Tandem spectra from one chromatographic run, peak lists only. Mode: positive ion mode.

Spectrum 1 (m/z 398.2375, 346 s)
strong (>30%): 398.2383
medium (5-30%): 283.2489
weak (<5%): 145.0722 297.2676

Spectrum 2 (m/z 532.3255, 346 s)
strong (>30%): 127.0569 155.0549 229.1363 311.2812
medium (5-30%): 142.0540 183.1277 302.1368 312.2873 349.1733

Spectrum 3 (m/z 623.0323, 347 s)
strong (>30%): 477.9855 540.0037 558.0147 623.0315
medium (5-30%): 289.9292 331.9423 351.9495 393.9627 413.9700 415.9671 455.9820 457.9781 475.9894 541.0056

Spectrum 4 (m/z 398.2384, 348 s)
strong (>30%): 398.2367
medium (5-30%): 159.0859 283.2484 311.2823 396.2227

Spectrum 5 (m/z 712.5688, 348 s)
strong (>30%): 712.5697
medium (5-30%): 394.3036
weak (<5%): 86.0607 129.0716 194.9798 201.1041 231.0611 247.0586 286.1318 314.2341 380.2895 395.3030 462.3661 523.4685

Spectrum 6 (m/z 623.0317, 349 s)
strong (>30%): 477.9841 540.0040 558.0140 623.0315
medium (5-30%): 289.9305 331.9437 351.9507 393.9633 413.9704 415.9660 455.9821 457.9807 475.9894 541.0071

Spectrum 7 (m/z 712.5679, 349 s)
strong (>30%): 712.5683
medium (5-30%): 194.9811 314.2349 394.3041
weak (<5%): 129.0730 201.1030 229.0945 231.0619 302.1002 326.2341 380.2840 395.3051 462.3719 523.4655

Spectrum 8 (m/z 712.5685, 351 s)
strong (>30%): 712.5679
medium (5-30%): 194.9822
weak (<5%): 201.1000 231.0601 314.2337 326.2377 380.2864 394.3074 395.3107 399.1294 462.3677 519.2528 523.4653 710.4589

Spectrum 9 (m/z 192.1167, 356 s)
strong (>30%): 105.0372
medium (5-30%): 79.0170 91.0220 98.0306 103.0221 107.0181 135.0134
weak (<5%): 105.0114

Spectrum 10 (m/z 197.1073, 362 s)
strong (>30%): 70.0272 98.0265 154.0474
medium (5-30%): 72.0427 100.0429 107.0171 124.0837 141.1094 152.0787 153.0429 169.1082 170.1138 197.1072

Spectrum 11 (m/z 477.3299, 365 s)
strong (>30%): 477.3291
medium (5-30%): 215.1231 251.0282 307.0961 363.1634
weak (<5%): 252.0327 308.0984 421.2947

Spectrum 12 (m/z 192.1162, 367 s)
strong (>30%): 105.0372
medium (5-30%): 103.0202 106.0396 107.0164 135.0163
weak (<5%): 79.0159

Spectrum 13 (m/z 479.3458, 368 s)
strong (>30%): 479.3454
medium (5-30%): 142.9109 476.3300 477.3309
weak (<5%): 120.0578

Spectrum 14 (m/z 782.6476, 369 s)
strong (>30%): 782.6479
medium (5-30%): 314.2356 315.2377 382.3037 520.4108 588.4749 780.6295
weak (<5%): 194.9857 198.9526 521.4161 522.4274 589.4811 779.5424 779.6121

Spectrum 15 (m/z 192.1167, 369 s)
strong (>30%): 105.0372
medium (5-30%): 79.0169 95.0132 103.0209 106.0408 107.0156 135.0150 146.0336
weak (<5%): 148.0846

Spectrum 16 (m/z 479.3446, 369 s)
strong (>30%): 479.3455
medium (5-30%): 476.3301 477.3321

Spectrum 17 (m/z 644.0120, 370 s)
strong (>30%): 283.2490 641.4066 642.4111
medium (5-30%): 198.9525 216.9630 255.2166 284.2541 311.2822 641.3408 642.3356 644.0103
weak (<5%): 585.3173

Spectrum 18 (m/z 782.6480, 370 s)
strong (>30%): 780.6318 782.6465
medium (5-30%): 314.2359 382.3032 383.3046 520.4115 521.4127 588.4761 589.4787
weak (<5%): 194.9801 246.1664 315.2399 394.3034 462.3646

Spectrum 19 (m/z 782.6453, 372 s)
strong (>30%): 780.6324 782.6467
medium (5-30%): 314.2371 382.3046 520.4131 588.4768
weak (<5%): 394.3054 462.3667 589.4857

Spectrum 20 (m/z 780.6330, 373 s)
strong (>30%): 780.6314
medium (5-30%): 382.3035
weak (<5%): 314.2359 380.2824 383.3029 394.3021 395.3092 462.3700 463.3813 520.4125 521.4130 588.4810 589.4734 778.6187

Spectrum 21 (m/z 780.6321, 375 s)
strong (>30%): 780.6309
weak (<5%): 256.1880 314.2348 380.2888 382.3019 383.3014 394.3015 395.3071 448.3521 462.3700 520.4131 530.4362 588.4789 589.4747

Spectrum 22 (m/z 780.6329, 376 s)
strong (>30%): 780.6337
weak (<5%): 256.1920 314.2361 380.2860 382.3013 383.3039 394.3049 395.3063 448.3537 462.3673 520.4219 530.4331 588.4742 589.4713

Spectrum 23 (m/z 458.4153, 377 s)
strong (>30%): 339.3148
medium (5-30%): 340.3174 458.4132
weak (<5%): 299.0486 341.3215 456.3405

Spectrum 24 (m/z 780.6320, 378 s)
strong (>30%): 780.6317
weak (<5%): 314.2358 315.2367 380.2855 382.3055 383.3067 394.3028 395.3080 448.3628 462.3704 463.3673 520.4091 588.4714 589.4796

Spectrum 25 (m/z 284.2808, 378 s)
strong (>30%): 284.2802
medium (5-30%): 88.0413 102.0578
weak (<5%): 95.0509 110.0391 116.0767 130.0916 158.1269

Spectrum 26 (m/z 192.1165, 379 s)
strong (>30%): 103.0215 105.0379
medium (5-30%): 77.0021 79.0170 106.0407 107.0179 135.0156
weak (<5%): 98.0310

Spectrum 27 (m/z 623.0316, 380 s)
strong (>30%): 477.9848 540.0042 558.0162 623.0321
medium (5-30%): 289.9305 331.9437 351.9512 393.9635 413.9705 415.9651 455.9837 457.9790 475.9896 541.0072

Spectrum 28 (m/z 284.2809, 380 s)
strong (>30%): 284.2813
medium (5-30%): 79.0171 88.0411 102.0569 282.2041
weak (<5%): 110.0379 130.0937

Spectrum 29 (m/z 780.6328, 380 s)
strong (>30%): 780.6319
weak (<5%): 314.2360 380.2878 381.2929 382.3014 394.3040 395.3066 462.3746 463.3688 520.4131 530.4284 537.4846 588.4816

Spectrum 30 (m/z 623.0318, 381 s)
strong (>30%): 477.9856 540.0038 558.0153 623.0321
medium (5-30%): 289.9294 331.9421 351.9497 393.9621 413.9696 415.9658 455.9828 457.9772 475.9893 541.0067

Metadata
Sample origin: Staphylococcus sp.
Instrument: impact HD
Material: culture extract of skin isolate
Setting: human skin isolate
Extract: SPE HLB, 100% MeOH elution
Medium: TSB
Project: Human Skin Microbiome Isolates
